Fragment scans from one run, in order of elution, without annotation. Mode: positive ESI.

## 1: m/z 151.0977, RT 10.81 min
107.0860 51
109.0764 85
109.1013 22
110.0715 463
111.0793 684
124.0869 125
133.1013 26
134.0711 106
151.0977 999

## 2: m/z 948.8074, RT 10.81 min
197.0112 149
213.0063 294
214.9856 317
229.0011 999
232.9957 128
240.9822 162
247.0114 244
254.9625 197
254.9985 190
256.9774 91
267.0894 156
270.9935 112
281.1046 174
283.0834 107
297.0987 115
325.0765 211
339.0925 96
435.2760 123
449.2937 87
493.2644 112
601.4857 664
769.6725 654

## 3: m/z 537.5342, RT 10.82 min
281.2946 264
282.2786 999
299.0624 35
299.3053 147
300.0617 43

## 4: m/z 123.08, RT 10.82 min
123.0795 999
123.0917 980
123.1168 62

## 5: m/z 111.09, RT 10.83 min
110.0716 51
111.0555 14
111.0679 17
111.0919 999

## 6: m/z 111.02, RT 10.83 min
102.9566 999

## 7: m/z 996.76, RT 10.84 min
147.1199 435
197.0114 146
209.0473 314
213.0065 280
214.9857 233
229.0011 999
240.9831 176
247.0118 179
254.9628 303
254.9978 210
267.0898 295
268.9778 163
281.1046 291
283.0832 215
293.1417 401
325.0766 478
339.0915 355
379.2511 244
409.1725 351
411.1860 136
433.2984 580
601.4864 693

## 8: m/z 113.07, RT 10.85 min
113.0599 194
113.0713 755
113.0839 155
113.0904 873
113.1075 999

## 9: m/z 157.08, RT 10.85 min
111.0747 37
115.9643 999
133.9746 184
139.1115 87

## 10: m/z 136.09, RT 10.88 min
109.0110 41
109.0763 312
119.0606 63
128.9734 9
136.0867 999

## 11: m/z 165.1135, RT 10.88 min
107.0607 77
109.0764 61
110.0714 46
111.0794 45
111.0917 130
119.0856 69
121.0761 25
122.0713 154
123.0667 136
123.0801 22
123.0916 120
124.0505 24
124.0871 566
125.0949 117
136.0864 25
137.0596 23
137.0957 25
137.1324 19
138.1022 93
147.0799 43
148.0868 380
165.1134 999

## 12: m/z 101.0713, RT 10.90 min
101.0349 586
101.0713 999
101.0792 189
101.1078 243

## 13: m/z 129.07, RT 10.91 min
111.0805 75
111.0920 101
112.0953 999

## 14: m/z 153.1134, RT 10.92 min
101.0121 36
107.0859 36
110.0715 103
111.0804 49
111.0919 169
112.0872 999
117.9594 45
136.0869 271
153.1133 462

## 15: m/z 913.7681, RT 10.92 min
240.9829 740
254.9624 999
254.9986 698
256.9782 454
257.0141 53
258.9574 43
258.9936 103
268.9786 517
270.9929 244
272.9727 150
273.0060 32
274.9870 223
289.0041 56
325.0770 500
327.0922 58
339.0572 64
339.0934 212
341.0700 101
341.1085 57
409.1695 36
493.2636 198
507.2802 31

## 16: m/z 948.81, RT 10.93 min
197.0120 154
198.9911 86
213.0063 258
214.9856 285
229.0012 999
232.9960 106
240.9832 136
247.0117 190
254.9623 214
254.9989 196
256.9779 82
267.0890 153
268.9779 101
270.9936 70
281.1046 195
283.0833 130
297.1010 90
325.0768 196
339.0928 129
435.2757 127
601.4847 543
769.6729 573

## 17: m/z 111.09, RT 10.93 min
102.9562 8
111.0919 999

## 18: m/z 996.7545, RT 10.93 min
147.1198 580
197.0111 164
209.0475 369
213.0062 234
229.0013 999
240.9832 148
247.0119 198
254.9625 231
254.9987 238
267.0894 207
270.9938 159
281.1049 404
283.0844 159
293.1416 341
297.1003 207
325.0766 626
339.0933 306
379.2509 232
409.1700 366
433.2974 677
493.2651 190
601.4854 738

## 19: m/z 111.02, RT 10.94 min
102.9566 999

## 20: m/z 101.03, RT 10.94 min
101.0349 695
101.0713 999
101.0792 220
101.1077 246

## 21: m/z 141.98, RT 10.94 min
100.0509 999
100.0874 120
100.9572 86
113.9639 210
118.9675 874
125.1074 74

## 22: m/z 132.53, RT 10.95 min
101.0116 48
105.0701 55
112.0358 54
113.9639 168
115.9643 85
116.9723 90
117.9597 999
118.9673 196

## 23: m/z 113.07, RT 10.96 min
113.0599 153
113.0713 728
113.0839 121
113.0905 910
113.1074 999

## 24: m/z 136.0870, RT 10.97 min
107.0606 18
108.0559 10
109.0107 24
109.0762 321
119.0604 67
120.9809 10
121.0634 11
136.0867 999

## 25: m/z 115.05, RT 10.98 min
115.0501 432
115.0756 182
115.0871 230
115.0949 999
115.1233 176

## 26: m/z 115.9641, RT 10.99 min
100.0977 202
115.9644 999

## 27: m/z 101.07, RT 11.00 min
101.0349 597
101.0713 999
101.0793 206
101.1077 259

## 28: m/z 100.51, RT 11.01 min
100.0397 26
100.0508 94
100.0760 999
100.1123 48

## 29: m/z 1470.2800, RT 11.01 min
256.8789 55
324.1373 60
439.7422 63
467.4087 226
468.4100 255
489.3886 220
490.3948 92
518.4219 68
552.5034 80
745.6301 553
746.6340 999
747.6408 564
837.3879 64
952.8129 63
1143.7600 60
1219.0060 67
1310.5166 77

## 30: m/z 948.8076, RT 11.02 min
197.0111 176
198.9906 105
213.0063 300
214.9856 310
229.0012 999
232.9965 167
240.9827 122
247.0118 248
254.9626 225
254.9987 183
267.0892 173
268.9779 115
281.1054 221
283.0841 131
297.0996 113
299.0782 80
325.0765 248
339.0923 126
435.2764 121
493.2640 93
601.4849 654
769.6725 709

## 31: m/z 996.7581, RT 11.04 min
147.1199 350
209.0477 292
213.0061 183
214.9852 167
229.0010 999
240.9838 178
247.0118 205
254.9627 254
254.9987 195
267.0897 277
268.9774 146
281.1039 263
283.0844 209
293.1406 390
297.1005 165
325.0766 527
339.0921 230
379.2520 236
409.1705 348
411.1855 196
433.2977 599
601.4862 716

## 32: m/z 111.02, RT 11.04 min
110.0717 40
111.0441 8
111.0557 12
111.0679 26
111.0919 999

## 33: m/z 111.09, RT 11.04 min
102.9567 10
111.0919 999

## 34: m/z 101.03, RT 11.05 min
101.0349 609
101.0713 999
101.0792 181
101.1077 248

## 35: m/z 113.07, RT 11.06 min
113.0598 109
113.0713 697
113.0839 167
113.0905 999
113.1075 822

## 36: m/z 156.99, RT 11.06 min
115.9642 999
116.9718 44
133.9745 191
139.1117 50

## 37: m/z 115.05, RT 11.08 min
105.8797 95
115.0500 999

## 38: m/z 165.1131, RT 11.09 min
105.0336 19
107.0608 132
109.0763 27
110.0719 56
111.0794 51
111.0921 125
119.0855 21
121.0762 25
122.0712 187
123.0668 120
123.0916 163
124.0510 24
124.0869 579
125.0946 106
136.0860 19
137.0602 21
137.0962 32
138.1025 83
147.0807 21
148.0867 376
165.1136 999

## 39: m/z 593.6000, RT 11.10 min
309.3259 225
310.3098 999
327.3364 126

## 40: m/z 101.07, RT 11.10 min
101.0349 654
101.0713 999
101.0792 216
101.1077 292

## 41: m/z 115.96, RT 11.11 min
101.8987 999

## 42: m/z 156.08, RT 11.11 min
110.0715 999
114.0667 131
139.0739 162
156.0800 112

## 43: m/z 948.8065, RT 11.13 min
197.0112 164
198.9903 110
213.0060 282
214.9857 307
229.0011 999
232.9972 130
240.9830 180
247.0120 197
254.9622 225
254.9988 184
256.9775 90
267.0898 160
268.9786 133
270.9946 113
281.1051 196
283.0843 145
297.1003 109
325.0768 224
435.2789 130
493.2662 111
601.4856 685
769.6723 705

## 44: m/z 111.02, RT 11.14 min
110.0714 45
111.0442 9
111.0556 9
111.0678 29
111.0919 999

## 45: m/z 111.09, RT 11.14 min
102.9564 10
111.0919 999

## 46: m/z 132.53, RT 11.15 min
100.0144 88
105.0702 72
112.0360 81
113.9638 62
115.9638 106
116.9721 70
117.9597 999
118.9677 200
125.9724 36

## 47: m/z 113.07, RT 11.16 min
111.0920 32
113.0712 999

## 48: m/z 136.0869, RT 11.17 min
107.0614 12
109.0110 18
109.0764 325
119.0604 90
136.0868 999

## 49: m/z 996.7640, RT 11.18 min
147.1198 474
209.0477 358
213.0057 261
214.9850 262
229.0012 999
247.0116 177
254.9615 323
254.9980 244
267.0898 272
268.9779 141
281.1056 331
283.0847 191
293.1416 381
297.0999 216
325.0771 653
339.0928 329
379.2498 211
409.1715 317
411.1860 145
433.2979 620
493.2652 166
601.4852 755

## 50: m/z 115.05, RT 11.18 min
104.0706 74
115.0502 999

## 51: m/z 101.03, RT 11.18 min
101.0349 647
101.0713 999
101.0792 204
101.1077 230

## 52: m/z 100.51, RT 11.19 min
100.0397 26
100.0509 99
100.0760 999
100.1122 50
100.9571 7

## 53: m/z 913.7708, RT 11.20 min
240.9466 47
240.9830 669
241.0056 42
254.9624 999
254.9987 768
256.9779 435
257.0152 102
258.9943 130
268.9778 409
270.9941 359
272.9717 176
274.9891 240
289.0041 60
325.0767 517
327.0923 49
339.0587 67
339.0935 198
341.0711 87
341.1096 95
355.0856 51
493.2670 176
507.2788 50

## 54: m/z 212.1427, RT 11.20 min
120.0806 233
133.0899 50
170.1898 76
181.1010 396
212.1430 999

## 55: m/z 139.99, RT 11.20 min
116.9721 999
122.0714 269
123.0917 47
139.9877 36

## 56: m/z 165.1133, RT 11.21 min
107.0607 64
109.0760 49
109.1015 25
110.0716 30
111.0796 55
111.0918 137
119.0857 31
122.0234 26
122.0713 185
123.0669 142
123.0802 19
123.0920 104
123.1168 23
124.0507 31
124.0870 497
125.0946 119
137.0599 22
137.0962 27
138.1026 85
147.0804 26
148.0867 366
165.1136 999

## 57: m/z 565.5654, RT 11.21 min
281.2942 197
282.2787 999
299.3060 98
309.3257 220
310.3099 938
327.3364 128

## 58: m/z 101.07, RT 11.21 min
101.0349 695
101.0713 999
101.0793 270
101.1077 215

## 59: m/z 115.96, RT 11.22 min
115.9644 232
116.0823 48
116.0960 42
116.1073 294
116.1435 999

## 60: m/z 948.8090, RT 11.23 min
197.0114 163
213.0064 227
214.9855 266
229.0012 999
232.9968 117
240.9826 187
247.0120 190
248.9903 67
254.9622 208
254.9993 167
256.9777 102
267.0896 147
268.9781 104
281.1049 153
283.0841 105
297.1007 82
325.0762 186
339.0931 130
435.2786 108
493.2627 102
601.4852 624
769.6719 625

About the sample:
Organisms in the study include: Homo sapiens, Felis catus
MS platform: qExactive
Method: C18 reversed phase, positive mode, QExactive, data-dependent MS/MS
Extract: 70% methanol swab extract
Data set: Fermentation Festival Samples GNPS
Tags: Fermentation
